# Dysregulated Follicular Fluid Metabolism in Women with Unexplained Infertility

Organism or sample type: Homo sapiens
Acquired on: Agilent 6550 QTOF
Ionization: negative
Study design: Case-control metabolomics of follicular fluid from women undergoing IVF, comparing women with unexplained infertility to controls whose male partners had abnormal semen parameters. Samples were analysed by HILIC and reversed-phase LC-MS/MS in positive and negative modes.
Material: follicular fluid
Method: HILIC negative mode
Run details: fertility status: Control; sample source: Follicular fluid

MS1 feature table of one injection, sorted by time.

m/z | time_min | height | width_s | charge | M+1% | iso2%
122.0256 | 4.64 | 4.2e2 | 14 | - | - | -
129.8668 | 4.64 | 3.2e2 | 6 | - | - | -
161.8438 | 4.66 | 9.2e2 | 26 | - | - | -
170.9879 | 4.66 | 4.8e2 | 16 | - | - | -
169.8343 | 4.69 | 6.4e2 | 20 | - | - | -
295.1034 | 4.69 | 3.5e2 | 13 | - | - | -
205.8399 | 4.71 | 6.5e2 | 8 | - | - | -
141.8678 | 4.72 | 6.0e2 | 23 | - | - | -
154.9455 | 4.72 | 4.7e2 | 7 | - | - | -
344.9963 | 4.72 | 3.7e2 | 5 | - | - | -
260.0891 | 4.72 | 3.6e2 | 9 | - | - | -
481.0186 | 4.72 | 3.2e2 | 14 | - | - | -
115.0388 | 4.74 | 6.6e2 | 56 | - | - | -
177.8446 | 4.74 | 6.4e2 | 26 | - | - | -
167.8363 | 4.74 | 4.0e2 | 12 | - | - | -
261.8132 | 4.74 | 2.8e2 | 12 | - | - | -
146.8662 | 4.76 | 5.4e2 | 69 | - | - | -
152.9782 | 4.76 | 3.7e2 | 11 | - | - | -
132.9917 | 4.77 | 8.8e2 | 10 | - | - | -
220.8453 | 4.77 | 6.1e2 | 34 | - | - | -
127.0030 | 4.77 | 4.1e2 | 33 | - | - | -
137.0239 | 4.79 | 3.4e2 | 9 | - | - | -
448.0972 | 4.81 | 5.0e2 | 27 | - | - | -
464.0911 | 4.82 | 8.3e2 | 35 | - | - | -
171.0206 | 4.82 | 5.1e2 | 49 | - | - | -
424.0638 | 4.82 | 5.0e2 | 58 | - | - | -
222.8431 | 4.82 | 4.6e2 | 35 | - | - | -
115.0210 | 4.82 | 4.6e2 | 5 | - | - | -
121.0297 | 4.84 | 4.2e2 | 16 | - | - | -
155.8672 | 4.84 | 3.0e2 | 17 | - | - | -
154.8985 | 4.88 | 7.9e2 | 36 | - | - | -
163.0026 | 4.88 | 4.2e2 | 29 | - | - | -
264.9915 | 4.88 | 4.0e2 | 13 | - | - | -
253.0054 | 4.89 | 9.3e2 | 15 | - | - | -
177.0370 | 4.89 | 3.7e2 | 9 | - | - | -
280.9863 | 4.89 | 3.6e2 | 9 | - | - | -
119.9136 | 4.89 | 3.0e2 | 8 | - | - | -
129.0186 | 4.91 | 6.7e2 | 16 | - | - | -
181.8367 | 4.93 | 6.3e2 | 51 | - | - | -
217.8499 | 4.93 | 4.4e2 | 31 | - | - | -
178.9746 | 4.94 | 9.4e2 | 9 | - | - | -
197.0559 | 4.94 | 6.7e2 | 15 | - | - | -
146.9383 | 4.94 | 4.4e2 | 14 | - | - | -
320.9968 | 4.94 | 4.4e2 | 11 | - | - | -
605.1932 | 4.96 | 4.8e2 | 15 | - | - | -
162.0187 | 4.98 | 8.1e2 | 47 | - | - | -
202.8018 | 4.98 | 8.0e2 | 49 | - | - | -
154.9298 | 4.98 | 4.7e2 | 19 | - | - | -
176.0451 | 4.98 | 3.9e2 | 13 | - | - | -
186.8727 | 4.99 | 5.4e2 | 27 | - | - | -
165.8368 | 5.01 | 3.3e2 | 27 | - | - | -
263.8523 | 5.03 | 5.0e2 | 26 | - | - | -
121.0284 | 5.03 | 2.9e2 | 8 | - | - | -
170.9882 | 5.04 | 4.8e2 | 9 | - | - | -
114.9885 | 5.04 | 4.6e2 | 20 | - | - | -
591.1777 | 5.08 | 6.8e2 | 15 | - | - | -
179.0559 | 5.11 | 5.0e2 | 8 | - | - | -
447.0886 | 5.13 | 8.1e2 | 11 | - | - | -
263.8494 | 5.13 | 5.2e2 | 13 | - | - | -
477.1035 | 5.13 | 4.1e2 | 6 | - | - | -
363.0445 | 5.13 | 2.7e2 | 10 | - | - | -
161.8449 | 5.15 | 9.2e2 | 23 | - | - | -
256.8228 | 5.15 | 6.6e2 | 49 | - | - | -
209.8326 | 5.15 | 5.1e2 | 20 | - | - | -
119.0343 | 5.15 | 3.8e2 | 12 | - | - | -
207.9308 | 5.22 | 7.7e2 | 18 | - | - | -
255.2324 | 5.22 | 6.8e2 | 67 | - | - | -
265.8481 | 5.22 | 5.1e2 | 37 | - | - | -
167.8367 | 5.23 | 3.0e2 | 7 | - | - | -
315.9214 | 5.29 | 5.9e2 | 16 | - | - | -
121.0291 | 5.29 | 4.0e2 | 16 | - | - | -
165.8372 | 5.29 | 3.2e2 | 14 | - | - | -
180.9740 | 5.32 | 7.8e2 | 29 | - | - | -
249.0106 | 5.32 | 6.2e2 | 12 | - | - | -
317.9187 | 5.32 | 4.0e2 | 11 | - | - | -
130.9659 | 5.34 | 9.5e2 | 106 | - | - | -
174.0399 | 5.34 | 8.0e2 | 22 | - | - | -
163.0032 | 5.34 | 5.8e2 | 10 | - | - | -
258.8182 | 5.34 | 5.1e2 | 23 | - | - | -
319.0584 | 5.35 | 4.9e2 | 39 | - | - | -
264.9907 | 5.35 | 4.7e2 | 27 | - | - | -
261.8105 | 5.35 | 3.8e2 | 7 | - | - | -
181.8342 | 5.42 | 5.8e2 | 6 | - | - | -
114.9897 | 5.46 | 4.5e2 | 24 | - | - | -
146.9382 | 5.46 | 3.4e2 | 9 | - | - | -
154.8974 | 5.48 | 5.9e2 | 51 | - | - | -
170.9875 | 5.48 | 4.8e2 | 21 | - | - | -
127.0394 | 5.49 | 6.2e2 | 30 | - | - | -
269.9143 | 5.49 | 5.7e2 | 15 | - | - | -
257.0688 | 5.49 | 3.0e2 | 12 | - | - | -
261.8141 | 5.51 | 5.0e2 | 18 | - | - | -
217.8483 | 5.51 | 4.8e2 | 33 | - | - | -
132.9949 | 5.53 | 7.6e2 | 148 | - | - | -
237.0916 | 5.54 | 7.8e2 | 15 | - | - | -
127.0029 | 5.54 | 4.3e2 | 29 | - | - | -
154.9325 | 5.56 | 4.6e2 | 8 | - | - | -
169.8330 | 5.56 | 4.4e2 | 8 | - | - | -
113.0243 | 5.59 | 4.7e2 | 20 | - | - | -
280.9870 | 5.59 | 4.2e2 | 20 | - | - | -
112.9843 | 5.61 | 9.0e2 | 71 | - | - | -
